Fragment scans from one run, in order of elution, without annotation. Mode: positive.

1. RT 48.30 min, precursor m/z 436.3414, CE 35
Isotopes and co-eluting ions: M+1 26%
strong (>30%): 390.9206
weak (<5%): 149.1312 391.9731

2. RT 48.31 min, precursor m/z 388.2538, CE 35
strong (>30%): 371.2038
medium (5-30%): 372.2565

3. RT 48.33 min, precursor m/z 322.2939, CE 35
strong (>30%): 249.0161 276.0482 277.1553 279.3368 279.9948 280.9745 282.0315 287.0526 303.1849 305.1318
medium (5-30%): 149.0938 156.1829 175.2046 186.8533 193.0347 209.1491 219.1569 221.0315 233.1849 245.2143 263.1065 263.9505 266.1452 275.0576 284.2808 289.7715 294.9011 297.2814 298.1768 299.8922 306.0090
weak (<5%): 179.1946 234.9985 253.9536 261.3204 267.0628

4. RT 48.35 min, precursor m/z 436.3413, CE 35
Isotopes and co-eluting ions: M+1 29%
strong (>30%): 390.9573
weak (<5%): 149.1568 392.1060

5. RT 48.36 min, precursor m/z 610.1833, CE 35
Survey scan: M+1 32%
strong (>30%): 355.0528
medium (5-30%): 221.2055 267.0490 281.0365 356.0897 370.9299
weak (<5%): 250.9986 268.1743 284.9773

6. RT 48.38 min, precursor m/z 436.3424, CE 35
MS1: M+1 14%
strong (>30%): 390.9843
medium (5-30%): 392.0761
weak (<5%): 149.0361 278.8647

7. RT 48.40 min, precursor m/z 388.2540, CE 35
strong (>30%): 371.1985
medium (5-30%): 372.2713

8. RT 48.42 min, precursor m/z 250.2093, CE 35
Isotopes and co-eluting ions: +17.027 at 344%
strong (>30%): 114.9653 173.0114
medium (5-30%): 101.0328 117.0490 174.1128 175.0546
weak (<5%): 116.1284 231.0985

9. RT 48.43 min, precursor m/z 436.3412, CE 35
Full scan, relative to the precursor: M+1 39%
strong (>30%): 390.9624
medium (5-30%): 392.0826
weak (<5%): 149.0981

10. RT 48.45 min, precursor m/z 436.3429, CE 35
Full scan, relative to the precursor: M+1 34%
strong (>30%): 390.9071
weak (<5%): 279.1165 391.9283

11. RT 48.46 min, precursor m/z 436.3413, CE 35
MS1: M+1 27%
strong (>30%): 390.9929
weak (<5%): 148.9680 392.0502

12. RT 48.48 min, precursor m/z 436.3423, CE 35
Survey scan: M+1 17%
strong (>30%): 390.9414
weak (<5%): 149.1373 279.1470 392.0126

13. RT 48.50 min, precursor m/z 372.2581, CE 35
strong (>30%): 327.2220
medium (5-30%): 328.2051
weak (<5%): 133.2588 177.1655

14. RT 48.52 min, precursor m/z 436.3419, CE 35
strong (>30%): 390.9314
weak (<5%): 149.1047 392.0381

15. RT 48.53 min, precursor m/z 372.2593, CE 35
strong (>30%): 327.1651
medium (5-30%): 328.1819
weak (<5%): 133.1490

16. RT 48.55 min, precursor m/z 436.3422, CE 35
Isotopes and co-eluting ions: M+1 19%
strong (>30%): 390.9553
medium (5-30%): 391.9331
weak (<5%): 149.0283

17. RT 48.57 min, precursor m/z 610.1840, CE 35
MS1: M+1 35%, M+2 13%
strong (>30%): 355.0468
medium (5-30%): 221.1128 267.1145 281.0668 356.0078
weak (<5%): 268.1564 284.8787 370.8944 415.2549 489.1050 591.2849

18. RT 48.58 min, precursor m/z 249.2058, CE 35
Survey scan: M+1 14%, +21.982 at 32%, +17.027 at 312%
strong (>30%): 115.0161 173.0455
medium (5-30%): 101.1122 117.0978 174.1211 175.0034
weak (<5%): 116.1535 231.0635

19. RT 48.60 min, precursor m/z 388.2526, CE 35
strong (>30%): 371.1960
medium (5-30%): 372.2423

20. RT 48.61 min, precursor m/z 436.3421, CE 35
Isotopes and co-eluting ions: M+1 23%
strong (>30%): 390.9508
medium (5-30%): 392.0141
weak (<5%): 149.1030

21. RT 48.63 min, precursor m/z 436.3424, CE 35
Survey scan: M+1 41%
strong (>30%): 390.9209
weak (<5%): 149.1169 279.0420 391.9790

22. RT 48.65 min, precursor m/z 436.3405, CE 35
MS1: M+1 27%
strong (>30%): 390.9747
weak (<5%): 149.1215 279.0111 392.0539

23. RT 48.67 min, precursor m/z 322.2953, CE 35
strong (>30%): 249.2141 275.1573 276.2656 277.0836 279.9524 280.9800 281.9016 287.2275 297.9114 304.0890 305.1880
medium (5-30%): 132.8454 149.1780 156.1563 190.8331 193.1982 209.0009 221.1759 226.9846 232.9952 235.2710 245.2689 251.1471 253.1295 255.1023 257.1872 259.0931 265.2242 266.0486 267.1752 279.0569 285.8874 301.1227 301.7811 302.9263 312.1124

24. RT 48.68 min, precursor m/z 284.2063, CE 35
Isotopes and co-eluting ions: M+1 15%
strong (>30%): 239.1487
medium (5-30%): 240.1203

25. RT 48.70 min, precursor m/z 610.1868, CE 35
strong (>30%): 355.0300
medium (5-30%): 221.2026 267.0419 281.0723 356.0799 371.0032
weak (<5%): 251.0243 268.0407 282.1177 284.9812 415.1040 591.2671

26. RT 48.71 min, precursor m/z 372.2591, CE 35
strong (>30%): 327.1939
medium (5-30%): 328.1651
weak (<5%): 133.0233

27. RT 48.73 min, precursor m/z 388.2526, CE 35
strong (>30%): 371.2137
medium (5-30%): 372.2526

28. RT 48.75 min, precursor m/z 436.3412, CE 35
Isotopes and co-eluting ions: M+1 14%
strong (>30%): 390.9117
weak (<5%): 149.0940 391.9832

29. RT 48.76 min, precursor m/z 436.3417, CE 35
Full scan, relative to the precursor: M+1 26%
strong (>30%): 390.9766
medium (5-30%): 391.9915
weak (<5%): 149.1234 278.9545

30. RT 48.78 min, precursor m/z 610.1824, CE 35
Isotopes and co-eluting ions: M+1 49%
strong (>30%): 355.0734
medium (5-30%): 221.0781 267.1175 281.0688 356.0600 370.9719
weak (<5%): 251.0412 268.1471 282.0913 284.8646 372.0494 415.1643

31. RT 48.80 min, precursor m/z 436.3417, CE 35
strong (>30%): 390.9865
weak (<5%): 149.1227 392.0983

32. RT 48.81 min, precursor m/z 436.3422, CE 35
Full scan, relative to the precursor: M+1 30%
strong (>30%): 390.9189
weak (<5%): 149.0827 392.0372

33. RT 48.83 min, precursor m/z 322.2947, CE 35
strong (>30%): 274.9813 277.1140 279.9625 280.9783 303.1202 304.2806
medium (5-30%): 125.0995 149.1080 155.9994 175.0020 177.0734 191.0170 215.0547 221.1319 249.1003 250.1195 255.1623 259.0478 260.0533 262.9157 264.0464 268.2051 269.2773 276.0869 282.0291 285.2086 287.1378 300.7374 305.2383
weak (<5%): 115.9119 153.1870 192.1845 209.0520 230.9676 260.9837 309.6621

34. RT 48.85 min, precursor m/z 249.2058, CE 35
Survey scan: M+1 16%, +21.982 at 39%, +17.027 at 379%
strong (>30%): 173.0191
medium (5-30%): 101.0479 115.0053 117.0623 174.0453 175.0906 230.9768
weak (<5%): 116.0628

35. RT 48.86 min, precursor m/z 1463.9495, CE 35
strong (>30%): 1244.1438 1426.8267
medium (5-30%): 1177.4496 1219.7676 1404.8893 1406.1493 1406.9960

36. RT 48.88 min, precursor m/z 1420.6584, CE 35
strong (>30%): 877.7766 1089.9404 1190.0386 1191.0135 1289.9489
medium (5-30%): 534.0846 742.2017 847.0373 865.9905 867.8901 977.9352 1077.8073 1170.1697 1178.0802 1178.9172 1269.5065 1290.8690 1320.1672 1375.5034 1398.4539
weak (<5%): 442.0497 766.0760 808.9181 823.8901 845.8896 866.9762 958.7565 966.2191 1028.1842 1055.7275 1057.8163 1110.1219 1284.3951

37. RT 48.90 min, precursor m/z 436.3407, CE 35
strong (>30%): 390.9088
weak (<5%): 149.1254 279.1298 391.9850

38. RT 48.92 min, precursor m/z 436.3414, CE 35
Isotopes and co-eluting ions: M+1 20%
strong (>30%): 390.9595
medium (5-30%): 392.0662
weak (<5%): 149.0650

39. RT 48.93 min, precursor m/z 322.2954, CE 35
strong (>30%): 149.1526 156.1255 249.1591 275.0262 277.1813 280.1133 282.1124 303.2082 305.2156
medium (5-30%): 129.0103 190.9900 206.8011 209.1843 212.2184 215.2384 219.0501 220.9845 234.7655 246.1335 250.2600 251.0167 253.2296 265.2938 266.2919 278.2435 280.8222 285.3137 286.9596 293.9230 299.0985 299.9507 301.3115 301.9388 304.3452
weak (<5%): 169.2082 294.8997

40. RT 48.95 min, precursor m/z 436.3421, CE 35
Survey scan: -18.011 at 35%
strong (>30%): 390.9551
weak (<5%): 149.0073 279.1038 392.1268

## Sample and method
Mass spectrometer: LTQ-FT (Thermo Fisher Scientific)
Sample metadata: blank or medium control
Dataset: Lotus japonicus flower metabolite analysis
